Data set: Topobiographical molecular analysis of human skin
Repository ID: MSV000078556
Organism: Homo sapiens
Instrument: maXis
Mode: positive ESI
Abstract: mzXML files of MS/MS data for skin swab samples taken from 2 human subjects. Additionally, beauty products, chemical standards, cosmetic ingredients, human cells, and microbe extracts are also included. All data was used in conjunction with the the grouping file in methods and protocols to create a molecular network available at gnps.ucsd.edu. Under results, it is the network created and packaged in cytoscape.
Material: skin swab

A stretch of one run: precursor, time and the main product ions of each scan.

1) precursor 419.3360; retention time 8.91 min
95.0433 65
101.0629 71
107.9664 56
112.0850 59
121.0300 166
127.1467 85
149.0233 999
150.0267 161
155.1415 68
167.0334 124
168.0382 65
208.0043 56
229.1467 65
233.1183 71
256.1957 62
327.0716 65
337.0999 56
360.1758 56
381.2387 62
389.1480 59
417.1892 130
417.3239 96

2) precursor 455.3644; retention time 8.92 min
175.0152 999
176.0185 122
193.0253 117
315.1712 68
316.1724 26

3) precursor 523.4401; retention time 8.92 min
98.9851 58
127.0006 58
141.1631 55
149.0270 63
175.0162 63
221.1580 58
243.0999 213
253.2069 55
253.2449 55
253.7893 55
272.1982 63
283.1722 69
285.2771 60
293.2094 69
328.3350 60
383.2578 147
384.2614 104
393.3126 60
479.4039 60
505.4382 69
521.2142 999
521.3715 78

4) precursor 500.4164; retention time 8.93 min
119.0953 42
141.1649 40
175.0153 999
176.0158 36
177.1082 40
187.0658 36
193.0281 102
235.1414 36
241.2012 36
288.8207 36
312.2816 40
315.1700 325
343.0321 40
363.2955 38
377.1917 38
385.3414 102
411.3596 47
441.2927 38
455.3261 187
456.3315 115
483.3698 59
497.3698 62

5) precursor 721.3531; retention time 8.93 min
97.0659 479
121.1063 999
145.0660 520
149.1313 541
157.1215 728
177.0907 541
199.1768 500
207.1194 500
226.9551 479
265.1027 583
283.2614 666
309.2788 708
399.1736 604
475.3172 520
594.0646 604
599.2960 604
617.3850 479
619.9012 479
707.5054 562
717.7603 500
718.3699 624
719.5429 666

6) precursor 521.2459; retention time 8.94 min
98.9791 268
106.0374 247
123.0459 206
141.1654 206
145.0923 216
145.1259 360
171.1382 608
177.0887 371
177.1135 227
178.0938 360
188.1033 257
215.1588 216
243.0946 391
369.2655 216
383.2545 680
384.2592 268
477.3113 999
478.3104 752
496.3271 278
518.3851 227
519.3082 216
519.3986 237

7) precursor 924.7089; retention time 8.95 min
227.2008 102
247.9332 23
250.9147 28
299.9295 25
321.9292 35
341.9350 36
433.9439 25
453.9487 48
454.9390 22
545.9514 23
565.9632 71
657.9686 23
677.9795 118
678.9724 31
789.9889 94
790.9957 25
921.4262 29
922.0126 999
923.0114 192

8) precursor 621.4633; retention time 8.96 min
116.0856 254
127.0790 200
144.0715 209
211.0924 209
211.1733 200
231.2011 200
233.1755 209
261.7081 200
272.2064 218
301.1952 218
309.1345 291
329.2794 209
375.2686 236
454.8408 209
511.3357 245
605.5409 227
618.3003 282
618.4545 245
619.4048 999
619.4780 209
619.5152 291
619.9177 282

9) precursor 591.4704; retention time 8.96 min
108.0904 359
115.1126 390
116.1134 359
117.0914 859
129.0521 343
141.1149 999
173.1538 905
175.1347 531
195.1429 343
209.1932 390
231.1950 468
233.1802 656
249.1390 343
250.9026 359
273.2078 500
298.7394 375
323.2977 625
465.3227 359
524.4018 359
582.7314 375
588.0949 406
589.4233 609

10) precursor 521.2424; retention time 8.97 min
179.0954 130
191.1064 150
199.1740 171
200.8667 130
217.0966 137
235.1231 130
239.9553 150
253.2543 150
274.2176 157
275.2391 130
298.3561 137
303.8058 212
309.1834 137
383.2551 335
388.8226 150
440.7097 137
477.3075 999
478.3159 260
479.3133 233
479.3915 219
503.2932 137
519.4003 192

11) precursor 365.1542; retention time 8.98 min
105.0691 296
149.0244 308
215.1820 271
219.0695 345
235.1718 234
243.0971 999
244.1091 247

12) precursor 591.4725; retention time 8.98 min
117.0907 489
141.1129 489
169.1223 510
175.1336 659
187.1527 531
195.0984 489
201.1626 552
231.2007 489
233.1776 467
299.2315 510
323.2977 999
328.2700 531
365.1544 531
429.3889 510
466.3266 701
494.4341 467
573.4755 637
575.4148 574
582.9299 850
586.4325 552
589.3948 467
589.4454 808
